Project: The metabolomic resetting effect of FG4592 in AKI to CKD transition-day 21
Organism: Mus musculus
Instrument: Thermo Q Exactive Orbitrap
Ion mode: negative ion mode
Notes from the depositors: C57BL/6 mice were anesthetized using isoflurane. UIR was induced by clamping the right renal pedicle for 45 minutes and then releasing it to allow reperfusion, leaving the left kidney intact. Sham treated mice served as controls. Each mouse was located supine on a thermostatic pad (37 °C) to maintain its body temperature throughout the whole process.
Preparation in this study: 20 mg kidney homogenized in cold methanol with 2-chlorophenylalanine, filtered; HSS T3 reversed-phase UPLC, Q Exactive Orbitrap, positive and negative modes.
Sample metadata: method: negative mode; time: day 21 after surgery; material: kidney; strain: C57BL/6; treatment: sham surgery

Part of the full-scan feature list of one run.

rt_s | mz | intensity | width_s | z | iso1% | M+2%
335 | 264.101 | 2.7e4 | 9 | - | - | -
336 | 300.182 | 8.0e4 | 4 | 1 | 25 | -
336 | 179.045 | 2.5e4 | 33 | - | - | -
336 | 332.077 | 2.3e4 | 3 | - | - | -
337 | 296.101 | 2.2e5 | 4 | 1 | 13 | -
337 | 204.030 | 8.1e4 | 9 | - | - | -
337 | 195.077 | 2.7e4 | 24 | - | - | -
338 | 272.884 | 1.2e5 | 19 | - | - | -
338 | 233.012 | 7.7e4 | 10 | - | - | -
338 | 324.073 | 2.8e4 | 3 | - | - | -
338 | 215.877 | 2.6e4 | 27 | - | - | -
338 | 255.881 | 5.7e4 | 22 | - | - | -
338 | 292.120 | 4.0e4 | 5 | - | - | -
338 | 222.077 | 3.7e4 | 12 | - | - | -
338 | 226.966 | 2.3e4 | 16 | - | - | -
339 | 244.029 | 1.2e5 | 8 | - | - | -
339 | 210.026 | 4.6e4 | 8 | - | - | -
339 | 170.832 | 4.0e4 | 15 | - | - | -
339 | 213.879 | 6.7e4 | 31 | - | - | -
339 | 273.884 | 2.8e4 | 19 | - | - | -
339 | 238.870 | 2.5e4 | 28 | - | - | -
340 | 122.023 | 4.7e5 | 16 | - | - | -
340 | 351.869 | 2.6e4 | 11 | - | - | -
340 | 152.045 | 2.2e4 | 12 | - | - | -
340 | 281.090 | 2.2e4 | 9 | - | - | -
340 | 277.120 | 2.6e4 | 14 | - | - | -
341 | 87.007 | 4.3e5 | 18 | - | - | -
341 | 400.199 | 4.2e4 | 6 | - | - | -
342 | 411.128 | 6.0e4 | 7 | - | - | -
343 | 204.981 | 1.3e5 | 8 | - | - | -
343 | 324.142 | 2.4e4 | 5 | - | - | -
343 | 358.152 | 2.4e4 | 7 | - | - | -
343 | 341.009 | 2.3e4 | 5 | - | - | -
344 | 326.125 | 3.7e5 | 6 | 1 | 14 | -
344 | 190.050 | 9.9e4 | 7 | - | - | -
344 | 124.039 | 2.9e5 | 4 | - | - | -
344 | 82.953 | 4.9e4 | 30 | - | - | -
344 | 118.926 | 2.9e4 | 34 | - | - | -
345 | 287.089 | 4.5e5 | 6 | 1 | 13 | -
345 | 241.083 | 4.3e5 | 7 | 1 | 11 | -
345 | 304.079 | 2.4e5 | 6 | 1 | 12 | -
345 | 208.065 | 4.2e4 | 6 | - | - | -
345 | 203.001 | 2.3e4 | 6 | - | - | -
346 | 420.142 | 1.3e5 | 4 | 1 | 20 | -
346 | 176.057 | 5.7e4 | 11 | - | - | -
346 | 325.045 | 5.0e4 | 7 | - | - | -
346 | 278.977 | 3.2e4 | 4 | - | - | -
346 | 202.995 | 3.0e4 | 5 | - | - | -
346 | 200.038 | 2.5e4 | 7 | - | - | -
347 | 134.894 | 4.4e5 | 2 | - | - | -
347 | 219.077 | 4.5e4 | 9 | - | - | -
347 | 308.010 | 3.7e4 | 5 | - | - | -
347 | 179.047 | 3.7e4 | 6 | - | - | -
347 | 148.039 | 3.2e4 | 7 | - | - | -
347 | 356.962 | 2.4e4 | 6 | - | - | -
347 | 377.110 | 6.9e4 | 5 | - | - | -
347 | 246.039 | 5.8e4 | 6 | - | - | -
347 | 352.017 | 4.7e4 | 6 | - | - | -
347 | 175.984 | 3.4e4 | 6 | - | - | -
347 | 357.110 | 2.7e4 | 4 | - | - | -
347 | 263.029 | 2.5e4 | 5 | - | - | -
347 | 394.100 | 2.4e4 | 5 | - | - | -
347 | 292.032 | 2.4e4 | 5 | - | - | -
347 | 464.189 | 2.3e4 | 7 | - | - | -
347 | 169.952 | 2.3e4 | 23 | - | - | -
347 | 173.101 | 2.2e4 | 10 | - | - | -
348 | 87.007 | 4.3e5 | 3 | - | - | -
348 | 121.028 | 2.8e5 | 7 | - | - | -
348 | 124.039 | 2.8e5 | 3 | - | - | -
348 | 277.977 | 2.7e5 | 6 | - | - | -
348 | 445.149 | 2.0e5 | 5 | 1 | 18 | -
348 | 308.078 | 8.1e4 | 6 | - | - | -
348 | 218.997 | 5.9e4 | 5 | - | - | -
348 | 367.081 | 5.1e4 | 5 | - | - | -
348 | 214.027 | 2.5e4 | 5 | - | - | -
348 | 132.044 | 2.4e4 | 4 | - | - | -
348 | 84.950 | 2.4e4 | 30 | - | - | -
348 | 329.086 | 2.9e5 | 6 | 1 | 14 | -
348 | 266.090 | 2.2e5 | 7 | - | - | -
348 | 349.013 | 1.1e5 | 7 | 1 | 21 | -
348 | 393.003 | 7.8e4 | 7 | - | - | -
348 | 366.015 | 6.6e4 | 6 | - | - | -
348 | 541.173 | 4.6e4 | 3 | - | - | -
348 | 350.052 | 4.3e4 | 3 | - | - | -
348 | 232.028 | 3.8e4 | 5 | - | - | -
348 | 153.066 | 2.5e4 | 58 | - | - | -
348 | 273.092 | 2.3e4 | 6 | - | - | -
349 | 152.001 | 3.3e4 | 17 | - | - | -
349 | 206.082 | 2.8e4 | 27 | - | - | -
350 | 90.932 | 4.7e4 | 76 | - | - | -
350 | 230.049 | 2.7e4 | 4 | - | - | -
350 | 120.044 | 2.4e4 | 6 | - | - | -
350 | 122.023 | 4.7e5 | 8 | - | - | -
350 | 396.128 | 2.8e5 | 6 | 1 | 13 | 9
350 | 138.055 | 2.0e5 | 7 | 1 | 7 | -
350 | 279.996 | 1.1e5 | 6 | - | - | -
350 | 284.089 | 4.1e4 | 5 | - | - | -
350 | 590.048 | 3.3e4 | 2 | - | - | -
350 | 187.116 | 2.5e4 | 9 | - | - | -
350 | 278.104 | 2.4e4 | 5 | - | - | -
350 | 253.072 | 2.3e4 | 4 | - | - | -
350 | 233.012 | 2.1e5 | 6 | - | - | -
350 | 236.093 | 1.2e5 | 5 | 1 | 15 | -
350 | 359.110 | 4.4e4 | 5 | - | - | -
350 | 592.045 | 3.2e4 | 2 | - | - | -
351 | 404.195 | 3.4e4 | 6 | - | - | -
351 | 222.026 | 6.6e4 | 6 | - | - | -
351 | 186.113 | 1.9e5 | 8 | - | - | -
351 | 194.924 | 4.3e4 | 138 | - | - | -
353 | 426.005 | 4.5e4 | 5 | - | - | -
354 | 260.151 | 1.4e5 | 6 | - | - | -
354 | 389.940 | 1.4e5 | 6 | - | - | -
354 | 249.008 | 1.0e5 | 5 | - | - | -
354 | 421.184 | 8.5e4 | 6 | 1 | 23 | -
354 | 449.863 | 5.9e4 | 6 | 1 | 28 | 89
354 | 324.932 | 5.8e4 | 6 | - | - | -
354 | 392.935 | 5.7e4 | 6 | - | - | -
354 | 425.875 | 5.0e4 | 6 | - | - | -
354 | 110.939 | 2.9e4 | 4 | - | - | -
354 | 424.004 | 2.8e4 | 6 | - | - | -
354 | 145.050 | 1.3e5 | 44 | - | - | -
354 | 498.913 | 7.5e4 | 7 | - | - | -
354 | 406.875 | 4.7e4 | 6 | - | - | -
354 | 221.093 | 3.1e4 | 5 | - | - | -
354 | 119.049 | 2.4e4 | 6 | - | - | -
354 | 428.868 | 2.2e4 | 3 | - | - | -
355 | 121.028 | 3.0e5 | 34 | - | - | -
355 | 408.909 | 1.2e5 | 6 | - | - | -
355 | 426.870 | 9.3e4 | 6 | - | - | -
355 | 410.906 | 6.2e4 | 6 | - | - | -
355 | 290.968 | 6.0e4 | 5 | - | - | -
355 | 249.063 | 5.6e4 | 5 | - | - | -
355 | 148.918 | 4.1e4 | 110 | - | - | -
355 | 656.893 | 2.9e4 | 3 | - | - | -
355 | 670.887 | 2.8e4 | 4 | - | - | -
355 | 394.932 | 2.2e4 | 5 | - | - | -
355 | 385.946 | 4.6e5 | 6 | 1 | 12 | 90
355 | 652.900 | 4.1e5 | 5 | 1 | 19 | 27
355 | 360.924 | 1.6e5 | 6 | - | - | -
355 | 358.927 | 1.3e5 | 6 | - | - | -
355 | 406.912 | 1.0e5 | 6 | - | - | -
355 | 175.024 | 8.4e4 | 7 | - | - | -
355 | 239.997 | 7.8e4 | 5 | - | - | -
355 | 241.119 | 6.5e4 | 5 | - | - | -
355 | 324.928 | 6.2e4 | 5 | - | - | -
355 | 390.938 | 5.8e4 | 6 | - | - | -
355 | 195.041 | 5.6e4 | 6 | - | - | -
355 | 307.124 | 5.0e4 | 9 | - | - | -
355 | 525.976 | 3.1e4 | 3 | - | - | -
355 | 452.909 | 2.7e4 | 5 | - | - | -
355 | 527.973 | 2.7e4 | 3 | - | - | -
355 | 88.011 | 2.6e4 | 32 | - | - | -
355 | 672.884 | 2.4e4 | 2 | - | - | -
356 | 422.876 | 3.0e5 | 5 | 1 | 15 | 96
356 | 202.017 | 2.7e5 | 5 | - | - | -
356 | 405.873 | 2.5e5 | 6 | - | - | -
356 | 407.870 | 2.3e5 | 6 | 1 | 19 | 33
356 | 220.061 | 2.0e5 | 5 | 1 | 16 | -
356 | 362.921 | 1.0e5 | 6 | - | - | -
356 | 496.916 | 8.1e4 | 6 | - | - | -
356 | 324.968 | 4.6e4 | 6 | - | - | -
356 | 500.910 | 3.3e4 | 6 | - | - | -
356 | 348.087 | 3.3e4 | 4 | - | - | -
356 | 324.922 | 2.6e4 | 5 | - | - | -
356 | 157.013 | 2.3e4 | 5 | - | - | -
356 | 292.120 | 5.4e4 | 6 | - | - | -
357 | 172.097 | 4.6e5 | 4 | 1 | 9 | -
357 | 192.928 | 8.8e4 | 177 | - | - | -
357 | 296.101 | 2.2e4 | 5 | - | - | -
357 | 146.922 | 9.2e4 | 149 | - | - | -
357 | 192.913 | 6.4e4 | 6 | - | - | -
357 | 495.120 | 5.7e4 | 6 | - | - | -
357 | 363.167 | 2.8e4 | 5 | - | - | -
357 | 323.100 | 2.5e4 | 5 | - | - | -
357 | 203.021 | 2.3e4 | 4 | - | - | -
357 | 336.073 | 5.9e4 | 5 | - | - | -
357 | 194.910 | 4.3e4 | 7 | - | - | -
358 | 156.936 | 3.6e4 | 7 | - | - | -
358 | 172.829 | 2.7e4 | 11 | - | - | -
359 | 256.119 | 2.4e4 | 8 | - | - | -
359 | 240.034 | 3.0e4 | 5 | - | - | -
359 | 233.012 | 2.3e5 | 5 | - | - | -
359 | 324.073 | 6.1e4 | 4 | - | - | -
360 | 132.867 | 1.4e5 | 5 | - | - | -
360 | 134.864 | 7.0e4 | 5 | - | - | -
360 | 335.136 | 2.9e4 | 16 | - | - | -
360 | 229.156 | 2.6e4 | 5 | - | - | -
360 | 782.137 | 5.6e4 | 4 | 1 | 39 | -
360 | 409.103 | 2.2e4 | 4 | - | - | -
361 | 252.088 | 4.6e4 | 5 | - | - | -
361 | 136.862 | 3.6e4 | 5 | - | - | -
361 | 436.122 | 3.2e4 | 3 | - | - | -
361 | 103.041 | 3.4e4 | 3 | - | - | -
362 | 170.832 | 5.5e4 | 13 | - | - | -
362 | 557.783 | 2.3e4 | 4 | - | - | -
362 | 222.077 | 4.7e4 | 5 | - | - | -
362 | 214.108 | 3.9e4 | 11 | - | - | -
362 | 168.835 | 3.7e4 | 13 | - | - | -
362 | 293.115 | 3.2e4 | 4 | - | - | -
363 | 201.113 | 2.3e5 | 9 | - | - | -
363 | 271.076 | 9.3e4 | 4 | - | - | -
363 | 204.124 | 5.6e4 | 4 | - | - | -
363 | 261.008 | 5.9e4 | 5 | - | - | -
363 | 261.088 | 4.3e4 | 16 | - | - | -
363 | 274.892 | 4.2e4 | 18 | - | - | -
363 | 343.996 | 3.3e4 | 8 | - | - | -
363 | 215.877 | 3.0e4 | 15 | - | - | -
364 | 153.022 | 1.1e5 | 5 | - | - | -
364 | 806.135 | 7.7e4 | 5 | 1 | 36 | -
364 | 87.130 | 7.2e4 | 4 | - | - | -
364 | 87.128 | 3.4e4 | 4 | - | - | -
364 | 202.116 | 3.0e4 | 7 | - | - | -
364 | 243.124 | 2.9e4 | 26 | - | - | -
364 | 868.105 | 2.5e4 | 3 | - | - | -
365 | 143.914 | 4.4e5 | 55 | - | - | -
365 | 195.913 | 4.0e4 | 15 | - | - | -
365 | 217.017 | 2.6e5 | 4 | 1 | 9 | -
365 | 273.892 | 1.8e5 | 17 | - | - | -
365 | 177.902 | 8.6e4 | 15 | - | - | -
365 | 421.184 | 4.9e4 | 5 | - | - | -
365 | 240.871 | 3.7e4 | 26 | - | - | -
365 | 464.190 | 3.3e4 | 4 | - | - | -
366 | 424.123 | 2.6e5 | 4 | 1 | 16 | 8
366 | 208.061 | 1.4e5 | 5 | - | - | -
366 | 310.116 | 1.1e5 | 3 | - | - | -
366 | 149.993 | 4.2e5 | 64 | 1 | 7 | -
367 | 215.936 | 2.8e4 | 52 | - | - | -
368 | 109.028 | 3.8e4 | 12 | - | - | -
368 | 266.079 | 1.2e5 | 5 | 1 | 18 | -
368 | 184.097 | 9.3e4 | 5 | - | - | -
369 | 227.140 | 9.5e4 | 20 | - | - | -
369 | 359.126 | 5.1e4 | 5 | - | - | -
371 | 170.081 | 3.4e5 | 5 | 1 | 9 | -
371 | 253.120 | 1.8e5 | 3 | 1 | 16 | -
371 | 164.034 | 8.5e4 | 37 | - | - | -
371 | 204.923 | 6.1e4 | 5 | - | - | -
371 | 255.881 | 5.8e4 | 22 | - | - | -
371 | 190.928 | 4.4e4 | 198 | - | - | -
371 | 226.966 | 2.5e4 | 18 | - | - | -
371 | 285.056 | 2.4e4 | 3 | - | - | -
371 | 208.917 | 2.4e4 | 5 | - | - | -
371 | 229.144 | 2.4e4 | 9 | - | - | -
371 | 227.104 | 2.2e4 | 26 | - | - | -
371 | 292.123 | 1.0e5 | 5 | 1 | 14 | -
371 | 206.920 | 5.7e4 | 6 | - | - | -
371 | 261.979 | 2.3e4 | 28 | - | - | -
372 | 351.869 | 2.6e4 | 13 | - | - | -
372 | 209.990 | 3.2e4 | 5 | - | - | -
372 | 382.136 | 2.4e4 | 3 | - | - | -
373 | 120.011 | 2.2e4 | 5 | - | - | -
373 | 442.000 | 2.6e4 | 4 | - | - | -
373 | 194.067 | 2.2e4 | 24 | - | - | -
374 | 421.184 | 1.5e5 | 3 | 1 | 16 | -
374 | 338.089 | 3.6e4 | 3 | - | - | -
374 | 358.199 | 3.9e4 | 4 | - | - | -
374 | 488.006 | 2.6e4 | 4 | - | - | -
375 | 137.023 | 2.9e5 | 36 | - | - | -
375 | 252.037 | 3.2e4 | 4 | - | - | -
376 | 124.039 | 3.2e5 | 34 | - | - | -
376 | 254.104 | 1.1e5 | 3 | - | - | -
376 | 247.028 | 8.5e4 | 4 | - | - | -
376 | 443.168 | 4.7e4 | 4 | - | - | -
376 | 274.040 | 4.3e4 | 4 | - | - | -
376 | 269.015 | 4.0e4 | 5 | - | - | -
376 | 238.913 | 2.7e4 | 9 | - | - | -
376 | 198.113 | 2.4e4 | 10 | - | - | -
376 | 131.034 | 2.2e5 | 31 | - | - | -
376 | 271.071 | 2.2e5 | 5 | 1 | 12 | -
376 | 407.173 | 2.1e5 | 4 | 1 | 22 | -
376 | 145.050 | 1.3e5 | 230 | - | - | -
376 | 259.018 | 1.2e5 | 4 | - | - | -
376 | 303.009 | 1.1e5 | 4 | - | - | -
376 | 250.072 | 1.1e5 | 4 | - | - | -
376 | 317.063 | 6.9e4 | 5 | - | - | -
376 | 261.042 | 6.7e4 | 4 | - | - | -
376 | 204.080 | 6.3e4 | 4 | - | - | -
376 | 377.086 | 4.6e4 | 5 | - | - | -
376 | 212.092 | 4.0e4 | 5 | - | - | -
376 | 243.135 | 3.9e4 | 5 | - | - | -
376 | 491.126 | 3.3e4 | 4 | - | - | -
376 | 358.134 | 2.2e4 | 6 | - | - | -
378 | 195.050 | 1.8e5 | 5 | 1 | 10 | -
378 | 147.029 | 1.6e5 | 160 | - | - | -
378 | 116.049 | 1.5e5 | 4 | - | - | -
378 | 429.155 | 1.5e5 | 4 | - | - | -
378 | 302.034 | 8.3e4 | 4 | - | - | -
378 | 249.088 | 8.1e4 | 4 | - | - | -
378 | 333.041 | 6.7e4 | 5 | - | - | -
378 | 142.065 | 5.8e4 | 4 | - | - | -
378 | 265.104 | 5.3e4 | 4 | - | - | -
378 | 351.014 | 4.9e4 | 5 | - | - | -
378 | 238.085 | 4.7e4 | 5 | - | - | -
378 | 414.142 | 4.2e4 | 3 | - | - | -
378 | 475.148 | 4.0e4 | 4 | - | - | -
378 | 404.105 | 3.8e4 | 4 | - | - | -
378 | 188.056 | 3.5e4 | 6 | - | - | -
378 | 376.074 | 3.3e4 | 4 | - | - | -
378 | 145.013 | 3.0e4 | 9 | - | - | -
378 | 159.092 | 2.6e4 | 3 | - | - | -
378 | 649.211 | 2.5e4 | 3 | - | - | -
378 | 245.139 | 2.3e4 | 8 | - | - | -
378 | 184.097 | 4.0e5 | 4 | 1 | 10 | -
378 | 395.183 | 5.1e4 | 3 | - | - | -
378 | 179.045 | 4.6e4 | 4 | - | - | -
378 | 140.107 | 4.3e4 | 4 | - | - | -
378 | 211.097 | 3.4e4 | 6 | - | - | -
378 | 183.077 | 2.3e4 | 34 | - | - | -
379 | 323.089 | 2.8e5 | 4 | 1 | 17 | -
379 | 228.043 | 4.9e4 | 4 | - | - | -
379 | 193.062 | 2.7e4 | 8 | - | - | -
379 | 196.025 | 2.4e4 | 13 | - | - | -
379 | 366.032 | 7.9e4 | 3 | - | - | -
379 | 255.062 | 2.2e4 | 3 | - | - | -
380 | 291.993 | 2.1e5 | 3 | 1 | 11 | -
380 | 365.136 | 5.8e4 | 4 | - | - | -
380 | 260.054 | 5.6e4 | 4 | - | - | -
380 | 385.141 | 5.2e4 | 3 | - | - | -
380 | 250.025 | 2.4e4 | 2 | - | - | -
380 | 370.978 | 2.3e4 | 2 | - | - | -
380 | 228.124 | 5.4e4 | 5 | - | - | -
380 | 277.045 | 3.2e4 | 3 | - | - | -
380 | 264.092 | 2.3e4 | 4 | - | - | -
380 | 282.110 | 2.9e4 | 3 | - | - | -
381 | 409.082 | 8.6e4 | 4 | - | - | -
381 | 217.017 | 8.8e4 | 4 | - | - | -
381 | 168.835 | 2.3e4 | 4 | - | - | -
382 | 570.627 | 1.3e5 | 4 | 2 | 52 | -
382 | 296.101 | 3.9e4 | 8 | - | - | -
382 | 239.053 | 3.1e4 | 3 | - | - | -
383 | 226.120 | 3.2e4 | 4 | - | - | -
383 | 258.008 | 2.3e4 | 5 | - | - | -
383 | 242.944 | 2.8e4 | 4 | - | - | -
383 | 283.083 | 2.6e5 | 4 | 1 | 15 | -
383 | 208.061 | 3.2e4 | 7 | - | - | -
384 | 171.946 | 3.3e5 | 162 | - | - | -
384 | 204.066 | 7.0e4 | 6 | - | - | -
384 | 321.156 | 5.6e4 | 3 | - | - | -
385 | 181.005 | 3.2e5 | 2 | 1 | 18 | 62
385 | 232.925 | 3.5e4 | 5 | - | - | -
385 | 313.932 | 2.7e4 | 26 | - | - | -
385 | 288.910 | 2.4e4 | 5 | - | - | -
386 | 162.055 | 4.2e5 | 4 | - | - | -
386 | 208.934 | 3.8e5 | 5 | - | - | -
386 | 115.919 | 3.5e5 | 5 | - | - | -
386 | 540.114 | 3.4e5 | 4 | - | - | -
386 | 266.021 | 2.1e5 | 5 | - | - | -
386 | 550.143 | 2.0e5 | 4 | - | - | -
386 | 274.094 | 1.9e5 | 7 | 1 | 14 | -
386 | 329.031 | 1.6e5 | 3 | - | - | -
386 | 280.956 | 1.6e5 | 4 | - | - | -
386 | 297.959 | 1.5e5 | 4 | - | - | -
386 | 210.931 | 1.4e5 | 5 | - | - | -
386 | 215.032 | 1.4e5 | 5 | - | - | -
386 | 371.999 | 1.3e5 | 4 | - | - | -
386 | 218.103 | 1.3e5 | 6 | - | - | -
386 | 277.084 | 1.1e5 | 5 | - | - | -
386 | 239.104 | 1.0e5 | 4 | - | - | -
386 | 433.115 | 9.7e4 | 5 | 1 | 31 | -
386 | 327.991 | 9.5e4 | 5 | - | - | -
386 | 235.954 | 9.1e4 | 10 | - | - | -
386 | 253.968 | 8.8e4 | 4 | - | - | -
386 | 268.018 | 8.1e4 | 4 | - | - | -
386 | 312.014 | 7.8e4 | 5 | - | - | -
386 | 244.038 | 7.5e4 | 5 | - | - | -
386 | 222.026 | 7.3e4 | 3 | - | - | -
386 | 199.030 | 6.3e4 | 4 | - | - | -
386 | 174.022 | 6.2e4 | 5 | - | - | -
386 | 345.964 | 5.9e4 | 5 | - | - | -
386 | 334.134 | 5.5e4 | 8 | - | - | -
386 | 231.932 | 5.5e4 | 6 | - | - | -
386 | 282.953 | 5.4e4 | 4 | - | - | -
386 | 217.030 | 5.4e4 | 6 | - | - | -
386 | 269.015 | 5.4e4 | 5 | - | - | -
386 | 166.043 | 5.3e4 | 6 | - | - | -
386 | 377.087 | 5.0e4 | 4 | - | - | -
386 | 286.913 | 4.9e4 | 4 | - | - | -
386 | 116.920 | 4.8e4 | 4 | - | - | -
386 | 272.151 | 4.2e4 | 3 | - | - | -
386 | 340.188 | 4.2e4 | 4 | - | - | -
386 | 194.045 | 4.1e4 | 5 | - | - | -
386 | 498.999 | 4.0e4 | 3 | - | - | -
386 | 216.124 | 3.8e4 | 4 | - | - | -
386 | 337.090 | 3.7e4 | 7 | - | - | -
386 | 286.072 | 3.4e4 | 4 | - | - | -
386 | 258.135 | 3.4e4 | 8 | - | - | -
386 | 324.946 | 3.3e4 | 4 | - | - | -
386 | 255.992 | 3.1e4 | 4 | - | - | -
386 | 187.941 | 3.0e4 | 8 | - | - | -
386 | 314.011 | 3.0e4 | 5 | - | - | -
386 | 132.922 | 2.8e4 | 7 | - | - | -
386 | 218.963 | 2.6e4 | 10 | - | - | -
386 | 365.003 | 2.5e4 | 8 | - | - | -
386 | 280.975 | 2.5e4 | 7 | - | - | -
386 | 242.052 | 2.2e4 | 6 | - | - | -
387 | 204.070 | 2.8e5 | 5 | - | - | -
387 | 371.136 | 5.2e4 | 5 | - | - | -
387 | 157.930 | 4.3e4 | 37 | - | - | -
387 | 347.960 | 4.2e4 | 5 | - | - | -
387 | 209.934 | 3.1e4 | 6 | - | - | -
387 | 206.067 | 3.0e4 | 9 | - | - | -
